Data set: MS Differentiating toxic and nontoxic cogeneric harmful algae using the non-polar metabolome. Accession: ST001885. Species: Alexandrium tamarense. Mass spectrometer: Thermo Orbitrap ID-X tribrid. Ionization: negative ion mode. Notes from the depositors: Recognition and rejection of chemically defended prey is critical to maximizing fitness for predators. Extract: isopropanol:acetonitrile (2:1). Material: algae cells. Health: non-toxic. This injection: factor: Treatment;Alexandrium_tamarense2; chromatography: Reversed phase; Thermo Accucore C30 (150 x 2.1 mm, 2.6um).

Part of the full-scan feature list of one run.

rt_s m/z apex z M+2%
173 839.564 5.1e5 1 -
173 580.339 4.8e5 1 -
173 680.511 4.6e5 1 -
173 724.501 2.7e5 - -
173 1729.048 2.5e5 - -
173 788.533 2.2e5 - -
173 957.704 2.1e5 1 -
173 718.467 1.9e5 - -
173 533.459 1.7e5 - -
173 763.501 1.6e5 - -
174 173.435 4.5e5 - -
174 761.488 4.0e5 1 -
174 589.447 3.3e5 - -
174 740.532 3.2e5 1 -
174 925.463 2.6e5 - -
174 868.486 2.1e5 1 -
174 715.479 2.1e5 - -
174 1037.239 1.7e5 - -
174 597.510 1.6e5 - -
174 959.564 1.4e5 - -
174 975.533 4.6e5 1 -
174 796.468 2.0e5 - -
174 804.198 1.4e5 - -
174 679.396 1.4e5 - -
175 1027.564 5.0e5 1 -
175 680.474 4.2e5 - -
175 663.448 3.5e5 - -
175 950.600 3.5e5 1 -
175 662.464 3.3e5 - -
175 637.386 2.0e5 - -
175 565.519 1.9e5 - -
175 509.422 1.8e5 - -
175 735.505 1.6e5 1 -
175 677.572 1.5e5 - -
175 663.557 1.4e5 - -
175 639.448 6.3e5 1 -
175 787.468 5.5e5 1 -
175 539.469 5.2e5 - -
175 565.483 4.7e5 - -
175 669.437 3.9e5 1 -
175 625.385 3.2e5 1 -
175 683.474 2.9e5 - -
175 1938.131 2.5e5 1 -
175 563.504 2.3e5 - -
175 451.380 2.2e5 - -
175 638.545 2.2e5 - -
175 710.503 2.1e5 - -
175 649.541 2.1e5 - -
175 745.469 2.0e5 1 -
175 701.440 2.0e5 - -
175 1749.049 1.9e5 1 -
175 917.552 1.9e5 - -
175 769.466 1.9e5 - -
175 695.547 1.7e5 - -
175 611.525 1.7e5 - -
175 712.426 1.5e5 - -
175 887.499 1.4e5 - -
176 759.527 4.7e5 1 -
176 819.482 1.7e5 - -
176 789.537 1.6e5 - -
176 547.475 1.5e5 - -
176 1041.586 1.5e5 - -
176 969.536 1.3e5 1 -
176 1047.552 3.5e5 1 -
176 655.413 3.0e5 1 -
176 871.509 2.4e5 2 -
176 625.505 1.7e5 - -
176 635.525 1.7e5 - -
176 895.591 1.5e5 - -
177 664.479 8.7e5 1 -
177 778.457 6.8e5 1 -
177 867.559 5.5e5 1 -
177 689.500 4.4e5 1 -
177 711.423 3.8e5 - -
177 732.467 3.6e5 1 -
177 560.398 2.3e5 - -
177 781.752 2.3e5 - -
177 577.483 1.9e5 - -
177 159.975 1.9e5 - -
177 664.451 1.5e5 - -
177 739.455 1.4e5 - -
178 705.429 6.8e5 1 32
178 462.359 5.1e5 1 -
178 623.452 5.0e5 1 -
178 876.585 4.0e5 1 17
178 1002.689 3.3e5 1 -
178 691.479 2.9e5 1 -
178 527.353 2.3e5 - -
178 403.346 2.2e5 - -
178 654.450 2.0e5 1 -
178 894.551 1.8e5 - -
178 770.542 1.7e5 - -
178 481.363 1.6e5 - -
178 693.437 1.5e5 - -
178 883.483 8.6e5 1 -
178 425.364 7.7e5 1 -
178 565.447 5.2e5 1 -
178 579.499 4.4e5 1 -
178 806.564 3.9e5 1 -
178 805.467 3.1e5 1 -
